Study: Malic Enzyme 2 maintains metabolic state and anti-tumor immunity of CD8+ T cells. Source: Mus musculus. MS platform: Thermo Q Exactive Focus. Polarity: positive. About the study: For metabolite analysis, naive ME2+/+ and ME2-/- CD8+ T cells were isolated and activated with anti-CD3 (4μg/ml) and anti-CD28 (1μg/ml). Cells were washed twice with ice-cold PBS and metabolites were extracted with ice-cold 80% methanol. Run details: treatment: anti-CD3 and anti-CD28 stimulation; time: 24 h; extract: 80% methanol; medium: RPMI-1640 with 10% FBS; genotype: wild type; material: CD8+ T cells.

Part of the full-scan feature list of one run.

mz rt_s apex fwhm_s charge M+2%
192.138 310 1.2e5 85 - -
142.134 312 1.2e5 48 - -
664.528 315 1.4e5 13 - -
214.253 317 1.8e5 53 - -
274.274 323 3.3e5 17 1 -
713.547 325 2.0e5 233 - -
909.409 334 2.6e5 139 - -
382.440 335 4.3e5 18 1 -
367.547 341 1.5e5 17 - -
820.404 350 2.2e5 26 - -
219.057 352 2.2e6 21 1 -
713.566 352 3.8e5 184 - -
259.129 356 1.2e5 48 - -
710.570 358 1.5e5 117 - -
158.096 360 1.7e5 372 - -
911.406 361 2.0e5 107 - -
392.052 361 1.8e5 62 - -
332.331 362 2.6e5 23 - -
305.303 364 5.7e5 22 1 -
124.087 367 3.5e5 15 - -
738.570 367 1.7e5 32 - -
186.222 368 1.7e5 85 - -
820.072 372 1.2e5 20 - -
365.550 378 3.0e5 173 - -
88.076 381 7.7e5 52 - -
550.063 386 9.3e5 206 - -
869.081 386 3.4e5 158 - -
366.549 387 2.4e5 183 - -
555.536 389 2.6e5 273 - -
256.300 389 1.4e5 24 - -
792.572 389 1.4e5 19 - -
908.743 390 2.6e5 104 - -
980.080 391 1.4e5 19 - -
281.295 395 1.2e5 24 - -
228.268 397 1.4e5 31 - -
551.062 398 1.7e6 220 - -
879.066 398 2.5e5 178 - -
258.279 398 1.8e5 30 - -
611.184 398 1.3e5 334 - -
283.050 399 5.3e5 220 - -
389.056 401 1.7e5 140 - -
420.550 402 4.7e5 224 - -
604.065 402 4.3e5 216 - -
610.184 403 2.5e5 331 - -
740.567 403 1.9e5 72 - -
817.741 403 1.2e5 23 - -
879.545 403 1.2e5 41 - -
104.107 404 2.2e6 15 - -
79.230 404 5.9e5 154 - -
608.059 404 5.1e5 188 - -
557.053 404 3.1e5 200 - -
554.538 404 2.4e5 206 - -
538.162 404 1.6e5 635 - -
874.576 405 3.0e5 183 - -
732.066 405 1.1e5 19 - -
607.060 406 8.0e5 223 - -
873.576 406 3.0e5 173 - -
554.057 407 1.9e6 231 - -
714.565 407 3.5e5 192 - -
554.556 407 2.0e5 164 - -
558.051 407 1.4e5 108 - -
870.079 408 6.4e5 194 - -
818.408 408 1.3e5 37 - -
285.047 409 8.4e5 226 - -
314.544 409 1.2e5 47 - -
170.081 409 1.6e6 35 1 -
443.058 409 1.8e5 169 - -
822.402 409 1.1e5 13 - -
730.069 412 1.1e5 43 - -
907.412 413 2.0e5 93 - -
553.059 414 2.3e6 226 - -
910.740 414 2.2e5 43 - -
422.547 414 1.5e5 17 - -
552.060 416 2.2e6 225 - -
877.069 416 8.0e5 197 - -
912.072 416 1.8e5 7 - -
791.573 416 1.2e5 61 - -
716.062 417 1.8e6 224 - -
605.063 417 7.7e5 226 - -
715.563 417 2.8e5 190 - -
152.071 417 2.6e5 31 - -
908.078 418 2.4e5 38 - -
872.076 419 1.6e6 224 - -
230.248 419 7.9e5 80 1 -
819.739 419 1.7e5 76 - -
312.547 420 3.3e5 169 - -
730.735 420 1.4e5 18 - -
714.546 421 2.6e5 265 - -
552.559 421 2.4e5 174 - -
793.570 421 1.5e5 107 - -
821.736 421 1.4e5 30 - -
910.075 422 2.5e5 102 - -
739.569 424 2.1e5 80 - -
203.183 424 1.8e5 27 - -
742.564 424 1.4e5 38 - -
906.746 424 1.3e5 59 - -
819.073 425 3.6e5 182 - -
872.577 425 2.6e5 162 - -
202.180 428 1.4e6 31 - -
419.552 428 6.5e5 216 - -
717.542 428 2.4e5 204 - -
177.043 429 2.1e6 173 - -
553.557 429 2.4e5 182 - -
79.341 429 1.5e5 220 - -
871.078 430 1.1e6 223 - -
556.054 430 7.1e5 214 - -
876.071 430 1.2e6 210 - -
79.230 430 5.9e5 33 - -
416.556 430 2.4e5 109 - -
394.049 430 1.3e5 23 - -
731.400 430 1.2e5 10 - -
104.107 431 1.9e6 11 - -
610.056 431 2.1e5 106 - -
311.548 432 3.2e5 198 - -
875.575 432 2.4e5 167 - -
716.562 432 1.9e5 192 - -
557.533 433 1.5e5 62 - -
340.047 436 1.7e6 235 - -
718.058 436 5.9e5 223 - -
712.567 436 3.5e5 198 - -
711.569 436 2.8e5 139 - -
341.045 436 2.5e5 160 - -
708.074 436 2.3e5 75 - -
245.113 436 1.1e5 59 - -
177.043 439 2.1e6 17 - -
421.549 439 2.8e5 190 - -
873.075 440 1.8e6 215 - -
821.070 440 3.3e5 171 - -
875.072 441 1.7e6 206 - -
710.071 441 1.3e6 220 - -
501.054 441 7.1e5 228 - -
555.554 441 1.5e5 37 - -
880.065 441 1.4e5 128 - -
874.073 444 1.8e6 218 - -
79.119 444 1.5e5 219 - -
717.560 444 1.1e5 145 - -
417.555 445 5.0e5 227 - -
611.054 446 1.5e5 112 - -
287.044 447 5.5e5 233 - -
549.064 447 3.5e5 165 - -
252.069 448 3.0e5 90 1 -
870.579 448 1.2e5 151 - -
868.082 448 1.1e5 152 - -
555.056 449 1.2e6 217 - -
342.044 449 6.7e5 221 - -
79.230 449 6.0e5 11 - -
363.553 449 1.4e5 61 - -
336.053 450 9.4e5 236 - -
606.062 450 7.1e5 217 - -
391.053 450 4.2e5 221 - -
418.553 452 7.7e5 206 - -
703.576 452 5.2e5 11 1 11
871.578 452 2.1e5 164 - -
701.559 452 8.7e5 9 1 -
313.545 452 2.4e5 118 - -
823.068 452 2.4e5 150 - -
358.368 453 3.0e5 34 1 -
289.041 453 1.8e5 220 - -
912.737 453 1.3e5 11 - -
578.562 453 1.1e5 10 - -
666.055 453 1.1e5 217 - -
878.068 454 4.9e5 189 - -
310.550 454 2.3e5 93 - -
741.566 454 1.6e5 25 - -
434.339 454 1.1e5 9 - -
338.050 455 2.1e6 234 - -
446.053 455 1.5e6 228 1 -
79.452 455 4.9e5 237 - -
656.070 455 3.7e5 205 - -
337.051 455 3.0e5 178 - -
449.049 455 1.8e5 26 - -
179.040 456 2.1e6 216 - -
144.982 456 1.4e6 65 - -
100.112 456 7.5e5 69 - -
442.059 456 4.4e5 208 - -
609.057 456 4.2e5 211 - -
450.048 456 3.3e5 222 - -
876.573 456 1.9e5 69 - -
358.980 456 1.2e5 59 - -
167.093 458 1.5e5 12 - -
675.544 460 2.8e5 7 1 -
274.274 460 2.0e5 22 1 -
579.561 460 1.1e5 15 - -
445.055 462 5.7e5 221 - -
339.048 462 5.6e5 206 - -
673.528 462 2.1e5 6 1 -
817.076 462 1.9e5 151 - -
368.028 462 1.2e5 61 - -
326.378 463 2.9e5 8 1 -
716.543 464 3.1e5 172 - -
364.552 464 2.8e5 186 - -
130.159 465 2.4e5 28 - -
723.052 465 2.0e5 207 - -
202.180 466 1.3e6 16 1 -
332.331 466 7.4e5 5 1 -
344.041 466 2.1e5 198 - -
551.560 466 2.0e5 163 - -
340.394 466 1.6e5 12 - -
304.300 467 1.3e6 6 1 -
444.056 467 1.2e6 235 - -
